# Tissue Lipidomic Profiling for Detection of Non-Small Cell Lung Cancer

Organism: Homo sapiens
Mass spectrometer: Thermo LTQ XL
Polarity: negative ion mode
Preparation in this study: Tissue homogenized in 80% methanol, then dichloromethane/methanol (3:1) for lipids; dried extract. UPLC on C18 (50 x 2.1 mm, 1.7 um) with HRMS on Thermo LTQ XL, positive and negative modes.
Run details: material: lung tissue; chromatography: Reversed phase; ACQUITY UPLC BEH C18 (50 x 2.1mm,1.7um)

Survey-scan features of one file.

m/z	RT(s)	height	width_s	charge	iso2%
251.0573	371	6.3e4	10	-	-
189.0409	371	6.0e4	20	-	-
198.0664	371	5.8e4	7	-	-
110.0234	371	5.6e4	22	-	-
951.2353	373	3.4e5	11	-	-
952.2365	373	3.4e5	10	1	40
165.0399	373	2.4e5	12	-	-
313.0786	373	1.8e5	13	-	-
149.0083	373	1.1e5	12	-	-
117.0192	373	1.1e5	9	-	-
630.5106	373	9.2e4	11	-	-
341.1257	373	9.1e4	22	-	-
125.8989	373	8.6e4	20	-	-
532.9253	373	7.7e4	11	-	-
101.0613	373	5.3e4	13	-	-
160.9982	373	4.6e4	23	-	-
716.5243	374	3.0e5	23	1	-
239.0589	374	1.8e5	13	-	-
820.5725	374	1.4e5	24	-	-
223.0277	374	1.3e5	15	-	-
145.0507	374	1.3e5	25	-	-
184.0507	374	9.6e4	51	-	-
269.2123	374	5.1e4	12	-	-
817.5034	375	2.6e5	12	1	-
193.0511	375	9.5e4	37	-	-
834.5670	376	5.4e5	8	1	-
157.0508	376	1.9e5	37	-	-
177.0296	376	9.7e4	42	-	-
171.0663	376	8.3e4	27	-	-
234.0664	376	8.1e4	24	-	-
902.5769	376	7.7e4	8	-	-
194.1377	376	7.6e4	18	-	-
724.5071	376	7.4e4	10	-	-
173.0346	376	6.4e4	22	-	-
120.0553	376	6.2e4	18	-	-
101.0627	376	6.1e4	19	-	-
255.2329	376	5.6e4	13	-	-
169.0509	377	1.6e5	32	-	-
171.0302	377	1.4e5	42	-	-
197.0460	377	1.3e5	46	-	-
184.0617	377	6.4e4	25	-	-
221.0820	377	6.1e4	18	-	-
371.1366	379	2.0e5	33	-	-
239.0281	379	1.5e5	22	-	-
766.5123	379	1.1e5	22	-	-
149.0345	379	1.1e5	43	-	-
174.0300	379	9.1e4	19	-	-
370.1403	379	7.1e4	12	-	-
213.0410	379	6.8e4	26	-	-
265.0735	379	5.9e4	24	-	-
186.0665	379	5.2e4	12	-	-
208.0508	379	4.7e4	12	-	-
167.0353	381	2.2e5	36	-	-
123.9007	381	1.6e5	71	-	-
225.0124	381	1.5e5	20	-	-
880.6000	381	1.2e5	22	-	-
162.0298	381	9.3e4	45	-	-
150.0298	381	8.8e4	23	-	-
201.0410	381	7.1e4	30	-	-
226.0365	381	6.8e4	26	-	-
145.0032	381	6.4e4	23	-	-
248.0288	381	6.3e4	18	-	-
212.0570	381	5.8e4	13	-	-
187.0410	381	5.8e4	16	-	-
222.0779	381	5.5e4	13	-	-
220.0621	381	5.0e4	12	-	-
180.9723	381	4.9e4	23	-	-
233.1543	381	4.9e4	9	-	-
659.5142	383	4.8e5	16	1	-
133.0129	383	3.8e5	30	-	-
235.0624	383	2.1e5	38	-	-
133.0395	383	1.9e5	32	-	-
172.0506	383	1.7e5	19	-	-
249.0785	383	1.6e5	28	-	-
143.0351	383	1.5e5	31	-	-
196.0620	383	1.0e5	40	-	-
196.0508	383	8.8e4	16	-	-
187.0616	383	8.4e4	19	-	-
115.0023	383	8.4e4	23	-	-
265.1479	383	8.2e4	15	-	-
101.0229	383	6.9e4	26	-	-
209.0660	383	6.3e4	12	-	-
148.0141	383	5.5e4	13	-	-
205.0247	383	5.3e4	16	-	-
170.0715	383	4.9e4	10	-	-
742.5397	384	5.3e5	17	1	-
846.5881	384	3.0e5	13	-	-
200.6418	384	1.7e5	16	-	-
674.4977	384	1.7e5	15	1	-
182.0461	384	1.1e5	27	-	-
145.0395	384	1.1e5	30	-	-
185.0347	384	7.5e4	22	-	-
860.5804	384	7.5e4	10	-	-
163.0503	384	7.4e4	19	-	-
814.5381	384	6.9e4	5	-	-
191.0453	384	5.9e4	26	-	-
308.0402	384	4.8e4	19	-	-
792.5311	385	3.2e5	19	1	38
819.5518	385	2.2e5	18	-	-
154.9974	385	1.6e5	36	-	-
